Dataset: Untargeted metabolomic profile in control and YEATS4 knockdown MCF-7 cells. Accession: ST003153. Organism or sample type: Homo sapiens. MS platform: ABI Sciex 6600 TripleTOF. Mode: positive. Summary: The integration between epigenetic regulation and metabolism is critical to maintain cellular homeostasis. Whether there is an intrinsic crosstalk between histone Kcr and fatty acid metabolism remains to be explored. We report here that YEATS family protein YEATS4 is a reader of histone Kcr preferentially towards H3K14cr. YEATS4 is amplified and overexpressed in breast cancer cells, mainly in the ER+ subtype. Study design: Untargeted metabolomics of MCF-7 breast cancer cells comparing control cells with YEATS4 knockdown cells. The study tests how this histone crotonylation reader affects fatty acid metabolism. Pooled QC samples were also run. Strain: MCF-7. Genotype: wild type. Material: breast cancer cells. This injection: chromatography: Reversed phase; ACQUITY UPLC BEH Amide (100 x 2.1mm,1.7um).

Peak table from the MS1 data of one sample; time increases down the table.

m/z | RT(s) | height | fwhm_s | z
368.438 | 113 | 2.2e3 | 5 | 1
237.204 | 113 | 2.1e3 | 19 | -
612.208 | 113 | 2.1e3 | 35 | 1
685.230 | 113 | 1.7e3 | 34 | -
521.480 | 113 | 1.3e3 | 5 | 1
714.535 | 113 | 9.9e3 | 13 | -
332.343 | 113 | 4.1e3 | 4 | -
170.076 | 113 | 3.7e3 | 12 | -
724.520 | 113 | 3.4e3 | 9 | 1
724.027 | 113 | 2.1e3 | 6 | -
549.513 | 113 | 1.6e3 | 8 | -
826.627 | 113 | 1.6e3 | 13 | 1
743.514 | 114 | 2.9e3 | 5 | -
547.501 | 114 | 2.8e3 | 7 | -
711.516 | 114 | 1.6e3 | 6 | -
360.191 | 114 | 1.5e3 | 6 | -
146.064 | 114 | 1.4e3 | 4 | -
723.531 | 114 | 1.3e3 | 3 | -
378.205 | 115 | 1.5e3 | 5 | -
298.357 | 115 | 7.2e3 | 5 | -
312.375 | 115 | 3.4e3 | 4 | -
299.114 | 115 | 2.1e3 | 9 | -
299.365 | 115 | 1.9e3 | 4 | -
224.082 | 115 | 1.3e3 | 10 | -
664.518 | 116 | 8.6e3 | 9 | 1
674.505 | 116 | 3.9e3 | 7 | 1
710.512 | 116 | 3.0e3 | 5 | -
824.612 | 116 | 2.9e3 | 14 | -
152.075 | 116 | 1.3e3 | 13 | -
662.502 | 116 | 5.0e3 | 10 | 1
610.209 | 116 | 3.9e3 | 39 | -
790.593 | 116 | 3.4e3 | 13 | 1
310.214 | 116 | 2.9e3 | 7 | -
107.052 | 116 | 2.6e3 | 22 | -
539.299 | 116 | 1.9e3 | 11 | 1
660.486 | 116 | 1.4e3 | 9 | 1
797.585 | 116 | 1.3e3 | 9 | -
793.592 | 116 | 1.3e3 | 7 | -
284.341 | 117 | 6.5e3 | 3 | -
244.273 | 117 | 5.2e3 | 5 | -
100.078 | 117 | 4.2e3 | 11 | -
698.502 | 117 | 3.0e3 | 10 | 1
564.381 | 117 | 2.2e3 | 15 | -
822.603 | 117 | 2.1e3 | 8 | -
147.085 | 117 | 1.3e3 | 4 | -
340.272 | 118 | 3.1e3 | 10 | 1
285.109 | 118 | 1.7e3 | 11 | -
81.046 | 118 | 4.0e3 | 14 | -
802.629 | 118 | 3.8e3 | 8 | -
648.486 | 118 | 3.1e3 | 8 | 1
157.081 | 118 | 2.8e3 | 20 | -
311.272 | 118 | 2.8e3 | 8 | -
132.048 | 118 | 2.6e3 | 17 | -
84.046 | 118 | 2.5e3 | 41 | -
799.600 | 118 | 1.9e3 | 17 | -
758.254 | 118 | 1.4e3 | 10 | -
672.488 | 118 | 1.3e3 | 7 | 1
256.309 | 119 | 8.2e3 | 5 | 1
796.580 | 119 | 2.9e3 | 12 | -
221.100 | 119 | 1.4e3 | 17 | -
167.087 | 120 | 5.5e3 | 8 | -
169.139 | 120 | 2.2e3 | 24 | -
158.066 | 120 | 1.8e3 | 4 | -
336.186 | 120 | 4.0e3 | 3 | 1
798.597 | 120 | 3.4e3 | 13 | -
878.610 | 120 | 1.8e3 | 3 | 1
663.483 | 120 | 1.4e3 | 11 | -
244.200 | 121 | 1.4e4 | 3 | -
908.655 | 121 | 7.1e3 | 3 | 1
180.180 | 121 | 2.0e3 | 8 | -
800.617 | 121 | 2.0e3 | 7 | -
475.300 | 121 | 1.6e3 | 10 | 1
938.705 | 121 | 1.6e3 | 4 | 1
391.300 | 121 | 1.4e3 | 14 | -
816.621 | 121 | 1.3e3 | 5 | 1
854.606 | 122 | 8.9e3 | 5 | 1
910.668 | 122 | 5.0e3 | 3 | 1
912.684 | 122 | 4.8e3 | 5 | 1
880.621 | 122 | 1.8e3 | 4 | 1
160.047 | 122 | 1.8e3 | 13 | -
198.192 | 122 | 1.6e3 | 10 | -
882.637 | 122 | 8.4e3 | 3 | 1
208.177 | 122 | 6.7e3 | 11 | 1
493.313 | 122 | 2.6e3 | 10 | 1
852.590 | 122 | 2.3e3 | 4 | 1
112.053 | 122 | 2.3e3 | 17 | -
359.250 | 122 | 2.1e3 | 9 | -
83.062 | 122 | 1.9e3 | 7 | -
302.315 | 122 | 1.3e3 | 3 | -
774.600 | 123 | 8.1e3 | 9 | 1
856.620 | 123 | 6.3e3 | 7 | 1
858.636 | 123 | 5.0e3 | 5 | 1
137.049 | 123 | 4.4e3 | 6 | -
171.155 | 123 | 4.0e3 | 6 | -
888.686 | 123 | 3.3e3 | 4 | 1
511.323 | 123 | 2.4e3 | 8 | -
310.211 | 123 | 1.9e3 | 5 | -
251.087 | 123 | 1.7e3 | 6 | -
131.072 | 123 | 1.4e3 | 21 | -
237.204 | 123 | 1.4e3 | 6 | -
